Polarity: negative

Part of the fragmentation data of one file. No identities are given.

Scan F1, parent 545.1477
vs (above 60% of base peak):
223.003
s (25-60%):
324.052 228.077 306.039 348.112 449.155

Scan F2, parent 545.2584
vs (above 60% of base peak):
272.128
m (5-25%):
88.041
w (below 5%):
159.075 183.072 186.120 187.105

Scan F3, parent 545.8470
vs (above 60% of base peak):
491.915
s (25-60%):
363.883 491.934 509.920 509.942 527.854
m (5-25%):
42.996 258.917 304.010 318.885 362.907 377.878 431.940 447.883 465.900 483.080 527.816

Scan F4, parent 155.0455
vs (above 60% of base peak):
59.011
w (below 5%):
76.966

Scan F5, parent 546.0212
vs (above 60% of base peak):
226.001 222.009 224.002 279.008
s (25-60%):
173.000 277.003 279.043 61.985 193.975 206.995 224.014 227.988 257.907 334.000 356.979

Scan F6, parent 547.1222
vs (above 60% of base peak):
428.030
m (5-25%):
304.032 96.970 122.981 336.051 487.103 78.957
w (below 5%):
416.023 473.076 487.128

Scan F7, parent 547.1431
vs (above 60% of base peak):
211.043
s (25-60%):
179.020 168.041
m (5-25%):
230.045 378.100 440.097 335.086 378.084 41.995 167.051
w (below 5%):
146.961 165.052 307.091 325.180 335.109 339.189 399.081 399.112 447.157 504.092

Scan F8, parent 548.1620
vs (above 60% of base peak):
289.113
s (25-60%):
271.103 258.032
m (5-25%):
78.956 271.121 132.027 183.999 211.075 271.087

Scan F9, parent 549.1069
vs (above 60% of base peak):
175.032
s (25-60%):
373.064 132.027
m (5-25%):
330.055
w (below 5%):
88.034 313.017 356.030

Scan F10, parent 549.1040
vs (above 60% of base peak):
165.017 89.022 121.027 161.047
s (25-60%):
549.100
m (5-25%):
89.027 190.026 309.009 345.085 440.956 494.870 512.855

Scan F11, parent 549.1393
vs (above 60% of base peak):
175.043 132.037
s (25-60%):
313.046 330.072 373.088
m (5-25%):
89.032 240.031
w (below 5%):
158.024 180.008 210.007 253.009 270.042 287.072 295.040 312.059 355.070 373.112 72.004 157.029 313.081

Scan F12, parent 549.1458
vs (above 60% of base peak):
259.021
m (5-25%):
271.099 289.116 96.967 198.999 218.945 227.112 289.021
w (below 5%):
59.014 78.952 154.970 168.991 173.096 183.996 223.030 305.936 360.937 439.102

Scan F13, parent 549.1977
vs (above 60% of base peak):
263.097
s (25-60%):
145.058 204.026
m (5-25%):
245.094 285.971 331.050

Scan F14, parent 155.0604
vs (above 60% of base peak):
59.012
w (below 5%):
76.966

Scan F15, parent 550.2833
vs (above 60% of base peak):
465.309 550.290
s (25-60%):
466.311
m (5-25%):
490.031 506.298
w (below 5%):
61.984 96.956 118.937 467.305 548.541

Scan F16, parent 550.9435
vs (above 60% of base peak):
290.917 362.938
s (25-60%):
380.950 158.926 308.922
m (5-25%):
282.961 228.954 78.956 96.964 168.993 321.043 362.968 381.013 442.973 455.097 514.991 515.010 218.888 270.928 362.992 380.909 382.839 412.923 424.843

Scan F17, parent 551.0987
vs (above 60% of base peak):
204.028
s (25-60%):
160.038 224.062 227.061
m (5-25%):
183.080 194.045 200.046 205.025 205.047 228.043 256.031 258.053 261.048

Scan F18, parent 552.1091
vs (above 60% of base peak):
276.069 277.045 242.081 259.034 225.044 243.060
s (25-60%):
143.042 159.997 274.054 275.038 552.105 98.020 167.045 174.024
m (5-25%):
59.010 78.958 152.998 163.013 175.010 254.072 274.008 306.041 308.030 336.895 347.024 362.893 438.023 463.990 515.950

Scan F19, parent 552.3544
vs (above 60% of base peak):
59.010 446.285
s (25-60%):
446.305 241.067

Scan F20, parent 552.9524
vs (above 60% of base peak):
168.984 288.944 364.930 300.867
s (25-60%):
198.904 270.932 290.905 292.933 310.915 338.837 360.961 364.957 382.943 420.931 462.924

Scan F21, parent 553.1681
vs (above 60% of base peak):
267.069
s (25-60%):
145.060 204.022 263.106 160.034 224.069 266.240 348.068

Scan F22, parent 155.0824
vs (above 60% of base peak):
59.011
w (below 5%):
76.966

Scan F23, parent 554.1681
vs (above 60% of base peak):
125.031
s (25-60%):
61.984 134.045
m (5-25%):
258.921 450.976 146.965 165.056 295.048 343.894 365.013 257.076 276.032 325.181 343.910 432.973
w (below 5%):
59.012 147.045 166.055 191.044 255.243 257.936 259.916 269.019 270.023 296.049 296.080 311.165 332.023 347.000 373.001 447.132 447.152

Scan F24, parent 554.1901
vs (above 60% of base peak):
333.097
s (25-60%):
119.027 448.168

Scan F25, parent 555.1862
vs (above 60% of base peak):
334.097
m (5-25%):
311.173 333.105 348.106 449.148 105.012 105.019 228.064 233.048

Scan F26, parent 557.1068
vs (above 60% of base peak):
184.976
s (25-60%):
165.005 470.119 497.086

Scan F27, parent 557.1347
vs (above 60% of base peak):
341.106 363.094 193.034
s (25-60%):
467.108 42.998 103.000 185.010 350.958
m (5-25%):
59.011 184.985 215.011 339.199 438.881 454.857 467.120

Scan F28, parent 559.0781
vs (above 60% of base peak):
541.057 242.963 78.956
s (25-60%):
59.011 156.931 160.963 200.951 523.055
m (5-25%):
182.939 220.979 280.960 284.965 380.862 463.066 541.093

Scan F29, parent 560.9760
vs (above 60% of base peak):
328.980 358.887
s (25-60%):
59.010 314.963 315.105 392.913 396.970 397.095

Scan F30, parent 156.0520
vs (above 60% of base peak):
59.011
s (25-60%):
60.013
m (5-25%):
96.016 41.997 69.006
w (below 5%):
77.966 137.934
